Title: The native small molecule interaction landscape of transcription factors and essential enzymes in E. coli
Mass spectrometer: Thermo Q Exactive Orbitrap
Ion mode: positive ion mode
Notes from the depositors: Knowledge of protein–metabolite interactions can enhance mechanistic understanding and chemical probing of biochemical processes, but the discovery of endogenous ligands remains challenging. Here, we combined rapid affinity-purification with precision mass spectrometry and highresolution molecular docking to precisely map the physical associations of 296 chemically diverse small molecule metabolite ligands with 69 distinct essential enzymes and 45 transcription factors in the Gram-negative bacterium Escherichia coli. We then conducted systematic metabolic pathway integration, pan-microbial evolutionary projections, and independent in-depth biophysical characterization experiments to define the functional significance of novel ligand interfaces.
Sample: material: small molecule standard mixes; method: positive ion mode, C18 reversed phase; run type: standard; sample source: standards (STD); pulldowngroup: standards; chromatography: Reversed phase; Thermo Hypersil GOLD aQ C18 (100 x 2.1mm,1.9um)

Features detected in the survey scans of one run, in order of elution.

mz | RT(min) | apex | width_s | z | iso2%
289.216 | 5.06 | 9.5e4 | 5 | - | -
201.164 | 5.06 | 8.9e4 | 5 | - | -
175.148 | 5.06 | 8.8e4 | 5 | - | -
488.223 | 5.06 | 8.6e4 | 4 | - | -
189.164 | 5.06 | 8.3e4 | 5 | - | -
161.132 | 5.06 | 7.9e4 | 5 | - | -
261.185 | 5.06 | 7.5e4 | 5 | - | -
451.215 | 5.06 | 7.4e4 | 4 | - | -
311.241 | 5.06 | 6.7e4 | 14 | - | -
207.138 | 5.06 | 6.6e4 | 8 | - | -
203.180 | 5.06 | 6.1e4 | 8 | - | -
431.247 | 5.06 | 5.9e4 | 4 | - | -
473.240 | 5.06 | 5.0e4 | 4 | - | -
287.201 | 5.06 | 4.8e4 | 5 | - | -
520.249 | 5.06 | 4.4e4 | 5 | - | -
385.311 | 5.06 | 4.3e4 | 5 | - | -
323.240 | 5.06 | 3.3e4 | 51 | - | -
173.133 | 5.06 | 3.2e4 | 11 | - | -
189.127 | 5.06 | 2.4e4 | 5 | - | -
414.270 | 5.06 | 2.0e4 | 4 | - | -
283.191 | 5.06 | 1.9e4 | 11 | - | -
429.209 | 5.07 | 1.5e5 | 5 | - | -
411.198 | 5.07 | 1.3e5 | 5 | - | -
253.216 | 5.07 | 1.2e5 | 46 | 1 | -
229.195 | 5.07 | 7.7e4 | 4 | - | -
301.216 | 5.07 | 6.8e4 | 6 | - | -
229.159 | 5.07 | 4.1e4 | 8 | - | -
217.195 | 5.07 | 4.0e4 | 23 | - | -
159.117 | 5.07 | 3.7e4 | 16 | - | -
299.201 | 5.07 | 3.3e4 | 6 | - | -
203.143 | 5.07 | 3.1e4 | 83 | - | -
205.159 | 5.07 | 3.0e4 | 9 | - | -
325.256 | 5.07 | 2.7e4 | 50 | - | -
243.196 | 5.07 | 1.8e4 | 10 | - | -
251.976 | 5.07 | 1.8e4 | 13 | - | -
257.151 | 5.09 | 1.2e5 | 7 | - | -
252.196 | 5.09 | 9.2e4 | 4 | - | -
351.251 | 5.09 | 8.0e4 | 11 | - | -
247.227 | 5.09 | 6.8e4 | 5 | - | -
259.169 | 5.09 | 3.7e4 | 14 | - | -
327.008 | 5.09 | 1.8e4 | 14 | - | -
410.327 | 5.11 | 7.4e4 | 8 | 1 | -
604.386 | 5.11 | 6.4e4 | 4 | - | -
214.217 | 5.11 | 4.8e4 | 4 | - | -
243.138 | 5.13 | 1.6e5 | 7 | 1 | -
298.347 | 5.13 | 7.4e4 | 10 | - | -
265.120 | 5.13 | 3.5e4 | 4 | - | -
395.278 | 5.13 | 3.3e4 | 30 | - | -
301.238 | 5.13 | 2.6e4 | 6 | - | -
453.860 | 5.13 | 2.4e4 | 35 | - | -
329.269 | 5.13 | 2.3e4 | 9 | - | -
178.123 | 5.13 | 2.2e4 | 30 | - | -
363.252 | 5.13 | 1.8e4 | 10 | - | -
258.243 | 5.15 | 1.9e5 | 7 | - | -
287.222 | 5.15 | 1.7e5 | 7 | - | -
304.249 | 5.15 | 1.3e5 | 6 | - | -
387.147 | 5.15 | 9.1e4 | 6 | - | -
240.233 | 5.15 | 3.2e4 | 26 | - | -
293.136 | 5.15 | 2.2e4 | 47 | - | -
403.233 | 5.17 | 2.4e5 | 6 | 1 | -
329.160 | 5.17 | 1.3e5 | 6 | - | -
358.197 | 5.17 | 1.1e5 | 4 | - | -
226.159 | 5.17 | 5.0e4 | 6 | - | -
361.222 | 5.17 | 4.8e4 | 6 | - | -
409.257 | 5.17 | 3.3e4 | 24 | - | -
273.206 | 5.17 | 3.1e4 | 30 | - | -
369.264 | 5.17 | 2.5e4 | 17 | - | -
281.267 | 5.17 | 1.9e4 | 7 | - | -
282.279 | 5.19 | 1.8e5 | 11 | 1 | -
235.206 | 5.19 | 7.2e4 | 54 | - | -
239.201 | 5.19 | 5.7e4 | 297 | - | -
280.235 | 5.19 | 3.7e4 | 25 | - | -
185.081 | 5.19 | 2.6e4 | 12 | - | -
185.118 | 5.19 | 2.1e4 | 8 | - | -
270.251 | 5.19 | 2.0e4 | 7 | - | -
257.248 | 5.19 | 1.8e4 | 14 | - | -
738.444 | 5.20 | 1.7e5 | 6 | 1 | -
437.226 | 5.20 | 5.6e4 | 9 | - | -
743.399 | 5.20 | 5.3e4 | 4 | - | -
721.417 | 5.20 | 5.1e4 | 4 | - | -
298.274 | 5.20 | 4.0e4 | 29 | - | -
409.294 | 5.20 | 2.4e4 | 40 | - | -
363.197 | 5.20 | 2.4e4 | 10 | - | -
646.032 | 5.20 | 2.0e4 | 6 | - | -
398.143 | 5.22 | 3.8e4 | 7 | - | -
253.106 | 5.22 | 1.9e4 | 8 | - | -
226.952 | 5.24 | 2.1e5 | 4 | - | -
319.225 | 5.24 | 8.5e4 | 21 | - | -
301.128 | 5.24 | 3.4e4 | 30 | - | -
271.209 | 5.24 | 2.5e4 | 30 | - | -
435.310 | 5.24 | 2.0e4 | 13 | - | -
299.201 | 5.24 | 1.9e4 | 4 | - | -
383.295 | 5.26 | 1.8e5 | 7 | 1 | -
401.306 | 5.26 | 1.3e5 | 4 | - | -
261.185 | 5.26 | 1.0e5 | 6 | - | -
226.098 | 5.26 | 3.6e4 | 7 | - | -
390.285 | 5.26 | 3.6e4 | 10 | - | -
329.212 | 5.26 | 2.7e4 | 8 | - | -
270.280 | 5.26 | 2.5e4 | 6 | - | -
305.211 | 5.26 | 2.4e4 | 82 | - | -
